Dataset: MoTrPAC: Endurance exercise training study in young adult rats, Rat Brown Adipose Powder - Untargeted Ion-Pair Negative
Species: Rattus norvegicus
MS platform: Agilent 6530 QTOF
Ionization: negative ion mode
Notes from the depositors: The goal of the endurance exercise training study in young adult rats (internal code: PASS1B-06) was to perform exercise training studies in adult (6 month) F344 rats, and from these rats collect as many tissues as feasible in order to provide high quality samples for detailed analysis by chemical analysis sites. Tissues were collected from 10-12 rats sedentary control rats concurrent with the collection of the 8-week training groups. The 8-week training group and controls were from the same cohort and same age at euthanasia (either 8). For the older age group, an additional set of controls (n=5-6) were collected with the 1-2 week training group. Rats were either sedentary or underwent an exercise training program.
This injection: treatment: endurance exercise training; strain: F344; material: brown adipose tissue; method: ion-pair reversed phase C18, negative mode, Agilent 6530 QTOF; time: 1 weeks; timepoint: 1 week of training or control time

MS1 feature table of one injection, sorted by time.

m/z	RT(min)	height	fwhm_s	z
557.011	5.74	4.5e3	6	-
554.985	5.74	4.3e3	7	-
525.043	5.74	4.0e3	4	1
312.095	5.74	4.0e3	5	-
366.015	5.74	3.9e3	6	-
593.030	5.74	3.8e3	6	-
591.102	5.74	3.1e3	5	-
479.951	5.74	2.8e3	5	-
462.032	5.74	2.6e3	6	-
483.951	5.74	2.6e3	6	-
689.023	5.74	2.6e3	4	-
552.981	5.74	2.5e3	7	-
610.950	5.74	2.1e3	6	-
107.036	5.74	2.0e3	4	-
463.932	5.74	2.0e3	8	-
399.028	5.76	8.8e3	6	1
521.046	5.76	7.5e3	6	-
589.106	5.76	6.6e3	6	-
380.030	5.76	6.4e3	6	-
464.033	5.76	5.3e3	7	1
668.100	5.76	4.1e3	4	-
397.033	5.76	3.8e3	6	-
359.012	5.76	3.5e3	5	-
434.992	5.76	3.2e3	7	-
597.033	5.76	2.9e3	6	1
481.030	5.76	2.8e3	7	-
510.974	5.76	2.8e3	6	-
639.017	5.76	2.7e3	6	-
437.046	5.76	2.6e3	6	-
124.008	5.76	2.6e3	9	-
424.079	5.76	2.5e3	4	-
563.034	5.76	2.5e3	5	-
762.058	5.76	2.4e3	4	-
524.055	5.76	2.4e3	7	-
563.954	5.76	2.0e3	7	-
357.986	5.76	2.0e3	5	-
132.924	5.77	9.1e3	16	-
100.934	5.77	5.1e3	21	-
555.989	5.77	2.8e3	6	-
546.036	5.77	2.3e3	5	-
557.996	5.79	2.2e3	6	-
497.979	5.79	2.0e3	7	-
216.855	5.79	2.0e3	7	-
209.964	5.79	2.0e3	27	-
211.959	5.81	2.6e3	9	-
511.949	5.81	2.1e3	6	-
573.967	5.81	2.0e3	16	-
365.919	5.82	5.3e3	8	-
251.974	5.82	4.3e3	63	-
292.992	5.82	2.1e3	61	-
416.981	5.82	2.0e3	6	-
236.972	5.86	3.8e3	8	-
102.976	5.87	6.8e3	9	-
119.036	5.87	3.8e3	4	-
102.021	5.87	3.5e3	4	-
321.963	5.87	3.0e3	6	-
103.920	5.89	2.1e3	21	-
391.968	5.89	2.0e3	4	-
500.125	5.91	3.6e3	4	-
228.945	5.91	3.1e3	7	-
591.177	5.91	2.0e3	4	-
447.959	5.92	1.0e4	4	-
308.098	5.92	8.8e3	5	1
401.057	5.92	6.2e3	4	-
419.067	5.92	4.8e3	4	-
383.046	5.92	4.7e3	4	1
378.108	5.92	3.8e3	5	-
491.092	5.92	3.0e3	4	-
290.945	5.92	2.2e3	7	-
87.009	5.94	9.1e3	6	-
787.838	5.94	6.9e3	3	-
343.020	5.94	6.4e3	4	-
759.724	5.94	6.1e3	3	-
857.702	5.94	5.5e3	3	-
57.035	5.94	5.2e3	5	-
406.075	5.94	4.5e3	4	-
307.007	5.94	2.6e3	5	-
692.677	5.94	2.6e3	3	-
462.979	5.94	2.0e3	5	-
680.045	5.96	7.2e3	5	-
737.743	5.96	6.2e3	4	-
790.654	5.96	6.1e3	4	-
316.035	5.96	4.7e3	4	-
101.025	5.96	3.9e3	6	-
642.774	5.96	3.3e3	6	-
986.608	5.96	2.8e3	4	-
637.769	5.96	2.6e3	4	-
448.816	5.96	2.4e3	8	-
586.855	5.97	7.8e3	4	-
446.820	5.97	5.9e3	7	-
510.859	5.97	5.9e3	5	-
716.139	5.97	5.1e3	4	-
544.798	5.97	4.0e3	6	-
684.832	5.97	3.0e3	4	-
608.836	5.97	2.2e3	5	-
642.126	5.97	2.2e3	4	-
618.163	5.99	5.8e3	5	-
316.829	5.99	2.4e3	4	-
1017.968	5.99	2.3e3	8	-
216.929	6.01	9.8e3	10	-
842.737	6.01	8.3e3	6	-
428.849	6.01	6.8e3	12	-
762.733	6.01	6.1e3	5	-
728.796	6.01	6.1e3	5	-
198.918	6.01	3.7e3	9	-
800.003	6.01	3.2e3	8	-
860.709	6.01	3.1e3	5	-
322.827	6.01	2.9e3	6	-
836.097	6.01	2.9e3	5	-
320.826	6.01	2.7e3	5	-
764.732	6.01	2.6e3	6	-
826.773	6.01	2.0e3	4	-
934.073	6.01	2.0e3	4	-
862.707	6.01	2.0e3	5	-
388.066	6.02	3.9e3	4	-
882.692	6.02	3.2e3	5	-
980.667	6.02	2.6e3	6	-
956.679	6.02	2.5e3	6	-
664.756	6.02	2.2e3	7	-
290.089	6.02	2.2e3	5	-
646.784	6.04	6.6e3	9	-
750.776	6.04	6.6e3	5	-
652.800	6.04	4.3e3	9	-
848.752	6.04	3.7e3	6	-
962.696	6.04	3.6e3	6	-
956.975	6.04	2.9e3	20	-
330.873	6.04	2.4e3	14	-
132.900	6.06	9.7e3	15	-
456.011	6.06	9.1e3	15	1
137.892	6.06	7.7e3	14	-
434.864	6.06	6.6e3	10	-
864.720	6.06	6.3e3	5	-
99.926	6.06	4.9e3	10	-
548.809	6.06	3.9e3	11	-
766.743	6.06	3.3e3	8	-
336.888	6.06	3.3e3	12	-
138.890	6.06	2.3e3	9	-
554.823	6.06	2.1e3	10	-
611.144	6.09	4.4e3	17	1
153.868	6.11	3.6e3	12	-
155.865	6.11	2.5e3	13	-
399.948	6.12	1.0e4	12	1
72.943	6.12	7.1e3	15	-
957.970	6.12	4.4e3	20	-
450.830	6.12	2.3e3	10	-
270.797	6.12	2.1e3	13	-
70.947	6.16	8.4e3	16	-
436.943	6.17	3.7e3	9	1
403.944	6.17	2.1e3	10	1
574.937	6.21	2.8e3	4	-
476.959	6.22	6.3e3	4	-
736.988	6.22	5.1e3	7	-
774.937	6.22	2.5e3	4	-
498.940	6.22	2.1e3	4	-
590.901	6.22	2.1e3	4	-
872.913	6.22	2.0e3	3	-
758.970	6.24	4.6e3	7	1
660.993	6.24	3.8e3	8	-
1018.999	6.24	3.4e3	8	1
1034.965	6.24	2.8e3	8	-
1040.981	6.24	2.0e3	7	-
592.976	6.27	4.8e3	5	1
1180.116	6.27	2.4e3	5	-
78.959	6.29	7.6e3	5	-
915.005	6.29	7.2e3	6	1
899.041	6.29	6.6e3	7	1
1175.034	6.29	6.0e3	7	1
199.001	6.29	5.8e3	6	-
525.072	6.29	4.9e3	7	-
1181.051	6.29	4.8e3	7	1
557.002	6.29	4.8e3	5	-
341.024	6.29	4.5e3	5	-
654.977	6.29	4.3e3	8	1
1099.041	6.29	4.2e3	6	1
936.988	6.29	3.6e3	8	1
1197.017	6.29	3.6e3	7	1
1012.983	6.29	3.5e3	7	1
1191.108	6.29	3.3e3	5	-
290.088	6.29	3.2e3	6	-
598.993	6.29	3.0e3	8	-
835.003	6.29	2.3e3	7	-
138.980	6.29	2.3e3	8	-
610.949	6.29	2.0e3	5	-
921.022	6.31	9.3e3	8	1
378.981	6.31	7.1e3	9	1
316.981	6.31	5.3e3	6	-
160.962	6.31	3.0e3	5	-
236.949	6.31	2.8e3	7	-
752.953	6.31	2.7e3	8	-
281.004	6.31	2.6e3	5	-
1095.030	6.31	2.5e3	6	1
217.003	6.31	2.3e3	6	-
874.988	6.31	2.3e3	6	-
412.031	6.31	2.3e3	8	-
116.930	6.31	2.2e3	9	-
932.977	6.31	2.1e3	6	-
839.014	6.31	2.0e3	7	-
277.024	6.32	3.4e3	4	-
1010.027	6.37	8.2e3	9	1
476.949	6.39	2.1e3	6	-
